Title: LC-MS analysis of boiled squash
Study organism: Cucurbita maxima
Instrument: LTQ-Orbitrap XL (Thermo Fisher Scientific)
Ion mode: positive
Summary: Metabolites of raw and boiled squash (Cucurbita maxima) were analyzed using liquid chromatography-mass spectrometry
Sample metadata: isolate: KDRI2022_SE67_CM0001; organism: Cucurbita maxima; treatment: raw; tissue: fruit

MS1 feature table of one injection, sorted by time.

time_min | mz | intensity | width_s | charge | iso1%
26.42 | 1096.292 | 7.9e4 | 53 | - | -
26.45 | 1279.675 | 1.3e5 | 50 | - | -
26.45 | 1279.842 | 1.0e5 | 46 | - | -
26.51 | 694.271 | 1.4e5 | 8 | 1 | 37
26.57 | 195.088 | 5.8e5 | 276 | - | -
26.59 | 146.980 | 4.4e5 | 10 | - | -
26.65 | 290.075 | 1.1e5 | 2090 | - | -
26.68 | 651.302 | 2.8e5 | 10 | 1 | 38
26.68 | 469.207 | 1.2e5 | 9 | 1 | 22
26.68 | 696.360 | 9.3e4 | 10 | 1 | 38
26.71 | 235.175 | 1.9e5 | 35 | - | -
26.71 | 235.186 | 1.7e5 | 71 | 1 | 5
26.79 | 146.980 | 4.2e5 | 13 | - | -
26.82 | 645.256 | 1.2e5 | 8 | 1 | 38
26.87 | 224.186 | 2.9e5 | 11 | 1 | 9
26.87 | 280.248 | 2.3e5 | 11 | 1 | 14
26.90 | 216.159 | 2.2e5 | 10 | 1 | 10
26.90 | 261.217 | 1.2e5 | 10 | - | -
26.90 | 488.176 | 7.3e4 | 10 | - | -
26.95 | 102.128 | 4.1e5 | 13 | - | -
26.95 | 1149.764 | 7.4e4 | 673 | - | -
27.04 | 528.244 | 9.5e4 | 8 | 1 | 26
27.06 | 182.985 | 1.4e5 | 277 | - | -
27.06 | 141.959 | 1.2e5 | 266 | - | -
27.09 | 544.275 | 1.9e5 | 9 | 1 | 28
27.09 | 572.306 | 8.9e4 | 9 | 1 | 34
27.12 | 365.196 | 2.1e5 | 9 | 1 | 19
27.18 | 649.287 | 1.0e5 | 9 | 1 | 33
27.24 | 477.233 | 7.5e4 | 10 | 1 | 21
27.26 | 341.138 | 8.1e4 | 9 | 1 | 19
27.32 | 146.980 | 4.4e5 | 79 | - | -
27.32 | 619.276 | 2.4e5 | 17 | 1 | 38
27.32 | 235.191 | 7.7e4 | 107 | - | -
27.38 | 235.170 | 7.6e4 | 36 | - | -
27.47 | 281.117 | 5.0e5 | 9 | 1 | 19
27.55 | 296.243 | 9.6e4 | 10 | 1 | 22
27.67 | 102.128 | 4.2e5 | 47 | - | -
27.67 | 266.196 | 9.1e4 | 10 | - | -
27.73 | 235.189 | 9.4e4 | 19 | - | -
27.76 | 144.982 | 7.0e5 | 14 | - | -
27.84 | 235.175 | 1.2e5 | 19 | - | -
27.96 | 235.186 | 1.8e5 | 21 | 1 | 24
28.05 | 689.245 | 8.2e4 | 9 | 1 | 40
28.08 | 171.149 | 4.3e5 | 61 | - | -
28.10 | 633.292 | 5.2e5 | 12 | 1 | 35
28.10 | 678.350 | 3.4e5 | 12 | 1 | 35
28.13 | 337.128 | 2.2e5 | 9 | 1 | 14
28.13 | 372.165 | 1.0e5 | 9 | 1 | 20
28.19 | 235.175 | 2.4e5 | 45 | - | -
28.19 | 235.185 | 2.4e5 | 137 | - | -
28.37 | 477.233 | 1.0e5 | 12 | 1 | 26
28.37 | 689.245 | 1.0e5 | 14 | 1 | 38
28.39 | 255.065 | 2.5e5 | 9 | 1 | 13
28.60 | 158.003 | 6.8e5 | 45 | - | -
28.60 | 235.171 | 8.7e4 | 31 | - | -
28.71 | 235.175 | 1.8e5 | 29 | - | -
28.77 | 247.133 | 1.4e5 | 10 | - | -
28.80 | 195.088 | 5.5e5 | 213 | - | -
28.80 | 102.128 | 3.3e5 | 172 | 1 | 4
28.80 | 633.292 | 7.5e4 | 9 | 1 | 39
29.03 | 235.175 | 2.0e5 | 24 | - | -
29.09 | 235.175 | 1.5e5 | 30 | - | -
29.15 | 633.292 | 1.0e5 | 9 | 1 | 34
29.18 | 132.004 | 2.5e5 | 283 | - | -
29.26 | 171.149 | 4.2e5 | 149 | - | -
29.26 | 173.030 | 1.7e5 | 600 | - | -
29.29 | 230.175 | 2.2e5 | 10 | 1 | 13
29.29 | 275.233 | 7.4e4 | 9 | - | -
29.41 | 146.980 | 4.3e5 | 42 | - | -
29.44 | 158.003 | 6.3e5 | 26 | - | -
29.44 | 102.091 | 2.7e5 | 69 | - | -
29.58 | 235.174 | 1.3e5 | 48 | - | -
29.72 | 158.003 | 6.2e5 | 12 | - | -
29.93 | 102.091 | 2.8e5 | 26 | - | -
29.96 | 158.003 | 6.1e5 | 12 | - | -
29.96 | 132.004 | 2.6e5 | 288 | - | -
30.04 | 293.211 | 1.2e5 | 10 | 1 | 19
30.04 | 374.290 | 8.0e4 | 10 | 1 | 13
30.07 | 346.259 | 1.4e5 | 12 | 1 | 21
30.07 | 602.310 | 8.6e4 | 7 | 1 | 24
30.16 | 297.112 | 3.5e5 | 12 | 1 | 18
30.21 | 357.133 | 8.0e4 | 10 | 1 | 26
30.27 | 158.003 | 5.6e5 | 21 | - | -
30.27 | 235.175 | 2.0e5 | 57 | - | -
30.47 | 645.292 | 9.7e4 | 9 | 1 | 31
30.58 | 146.980 | 4.3e5 | 49 | - | -
30.61 | 378.043 | 8.4e4 | 14 | - | -
30.72 | 235.185 | 2.0e5 | 63 | - | -
30.72 | 235.186 | 1.9e5 | 60 | - | -
30.72 | 235.176 | 1.9e5 | 24 | - | -
31.21 | 146.980 | 4.2e5 | 25 | - | -
31.23 | 235.169 | 7.7e4 | 75 | - | -
31.29 | 141.127 | 1.2e5 | 12 | - | -
31.32 | 235.175 | 2.1e5 | 42 | - | -
31.35 | 348.274 | 1.7e5 | 22 | 1 | 19
31.35 | 295.227 | 1.5e5 | 19 | 1 | 19
31.37 | 195.138 | 8.8e4 | 10 | - | -
31.37 | 213.148 | 7.5e4 | 12 | - | -
31.54 | 525.269 | 9.1e4 | 8 | 1 | 28
31.60 | 244.191 | 4.4e5 | 10 | 1 | 13
31.60 | 226.180 | 8.1e4 | 10 | - | -
31.63 | 158.003 | 4.4e5 | 166 | - | -
31.63 | 102.091 | 2.7e5 | 10 | - | -
31.88 | 171.149 | 3.8e5 | 67 | - | -
31.88 | 274.274 | 1.5e5 | 8 | 1 | 18
31.93 | 235.185 | 2.0e5 | 39 | - | -
32.02 | 301.285 | 1.2e5 | 8 | - | -
32.02 | 612.208 | 7.8e4 | 624 | - | -
32.05 | 102.091 | 3.1e5 | 30 | - | -
32.05 | 365.196 | 1.5e5 | 10 | 1 | 20
32.07 | 195.088 | 5.1e5 | 204 | - | -
32.18 | 551.351 | 1.1e5 | 293 | - | -
32.35 | 146.980 | 3.9e5 | 13 | - | -
32.35 | 235.187 | 1.3e5 | 30 | 1 | 7
32.46 | 627.281 | 9.1e4 | 10 | 1 | 28
32.49 | 102.091 | 2.8e5 | 23 | - | -
32.60 | 146.980 | 4.1e5 | 18 | - | -
32.63 | 235.175 | 1.8e5 | 44 | - | -
32.77 | 171.149 | 3.8e5 | 935 | - | -
32.83 | 214.180 | 8.0e4 | 17 | 1 | 12
32.91 | 541.615 | 1.2e5 | 100 | - | -
32.94 | 817.989 | 1.8e5 | 480 | - | -
32.94 | 378.045 | 7.3e4 | 49 | - | -
32.99 | 235.175 | 1.6e5 | 58 | - | -
33.10 | 880.700 | 1.7e5 | 50 | 1 | 11
33.13 | 880.500 | 1.3e5 | 47 | - | -
33.13 | 881.101 | 9.5e4 | 43 | - | -
33.16 | 545.944 | 7.4e4 | 62 | - | -
33.22 | 316.284 | 1.4e5 | 10 | 1 | 21
33.27 | 880.901 | 1.5e5 | 48 | - | -
33.35 | 258.243 | 1.2e5 | 10 | 1 | 15
33.38 | 235.185 | 2.3e5 | 43 | - | -
33.38 | 235.175 | 2.2e5 | 29 | - | -
33.38 | 235.189 | 7.4e4 | 18 | - | -
33.41 | 102.091 | 3.3e5 | 56 | 1 | 4
33.41 | 235.187 | 1.4e5 | 12 | - | -
33.44 | 146.980 | 4.4e5 | 50 | - | -
33.44 | 627.281 | 3.1e5 | 8 | 1 | 33
33.44 | 480.984 | 2.0e5 | 484 | - | -
33.44 | 1144.384 | 1.2e5 | 33 | 2 | 112
33.44 | 1145.136 | 1.1e5 | 31 | - | -
33.46 | 342.133 | 8.7e4 | 10 | 1 | 21
33.46 | 610.211 | 8.3e4 | 636 | - | -
33.58 | 1144.635 | 1.6e5 | 33 | - | -
33.65 | 814.988 | 6.0e5 | 478 | 1 | 33
33.65 | 482.981 | 9.7e4 | 483 | 1 | 20
33.65 | 813.994 | 8.3e4 | 458 | - | -
33.68 | 146.980 | 4.6e5 | 47 | - | -
33.68 | 818.982 | 3.4e5 | 481 | 1 | 31
33.68 | 102.128 | 2.2e5 | 195 | - | -
33.84 | 1111.626 | 8.2e4 | 53 | - | -
33.87 | 812.991 | 2.5e5 | 481 | - | -
33.87 | 1111.375 | 8.5e4 | 62 | - | -
33.95 | 102.091 | 3.2e5 | 68 | - | -
33.95 | 889.301 | 2.2e5 | 49 | - | -
33.95 | 889.502 | 1.5e5 | 53 | - | -
33.98 | 889.702 | 9.7e4 | 54 | - | -
34.07 | 230.248 | 1.7e5 | 8 | 1 | 13
34.07 | 856.454 | 1.0e5 | 12 | 1 | 42
34.12 | 889.101 | 1.3e5 | 47 | - | -
34.18 | 235.176 | 1.5e5 | 12 | - | -
34.18 | 235.168 | 7.3e4 | 25 | - | -
34.20 | 551.853 | 7.9e4 | 276 | - | -
34.26 | 541.281 | 3.2e5 | 293 | 1 | 4
34.31 | 228.269 | 1.1e5 | 9 | 1 | 16
34.33 | 235.187 | 1.1e5 | 27 | - | -
34.33 | 1020.339 | 8.4e4 | 30 | - | -
34.36 | 235.185 | 2.0e5 | 28 | 1 | 17
34.43 | 269.089 | 5.2e5 | 6 | 1 | 9
34.43 | 182.517 | 1.3e5 | 16 | - | -
34.46 | 268.073 | 2.8e5 | 12 | - | -
34.46 | 288.054 | 1.7e5 | 13 | 2 | 41
34.46 | 376.000 | 1.4e5 | 15 | 1 | 31
34.46 | 369.005 | 1.2e5 | 15 | 1 | 18
34.46 | 599.076 | 8.4e4 | 9 | 1 | 20
34.48 | 564.114 | 3.5e5 | 9 | 2 | 75
34.48 | 644.112 | 3.1e5 | 12 | 1 | 30
34.48 | 307.037 | 3.1e5 | 16 | 1 | 18
34.48 | 430.077 | 2.9e5 | 10 | 2 | 49
34.48 | 556.128 | 2.4e5 | 9 | 2 | 69
34.48 | 599.129 | 1.9e5 | 9 | 1 | 40
34.48 | 422.091 | 1.6e5 | 10 | 2 | 52
34.48 | 342.170 | 1.2e5 | 16 | 1 | 21
34.48 | 690.165 | 1.1e5 | 6 | 2 | 104
34.48 | 648.106 | 9.7e4 | 12 | 1 | 36
34.51 | 296.040 | 1.7e5 | 13 | 2 | 41
34.53 | 269.071 | 2.1e5 | 16 | 1 | 20
34.53 | 195.044 | 9.8e4 | 16 | 2 | 23
34.58 | 889.301 | 7.5e4 | 15 | - | -
34.68 | 1020.089 | 7.6e4 | 46 | 1 | 39
34.71 | 1020.339 | 1.4e5 | 24 | - | -
34.71 | 856.454 | 8.2e4 | 9 | 1 | 37
34.74 | 469.354 | 1.7e5 | 533 | - | -
34.74 | 313.237 | 1.3e5 | 12 | 1 | 14
34.79 | 1020.590 | 9.4e4 | 30 | - | -
34.87 | 298.274 | 2.9e5 | 8 | 1 | 15
34.87 | 585.271 | 2.6e5 | 10 | 1 | 37
34.90 | 478.986 | 1.5e5 | 617 | - | -
34.92 | 815.992 | 1.8e5 | 123 | - | -
34.92 | 235.175 | 1.8e5 | 26 | - | -
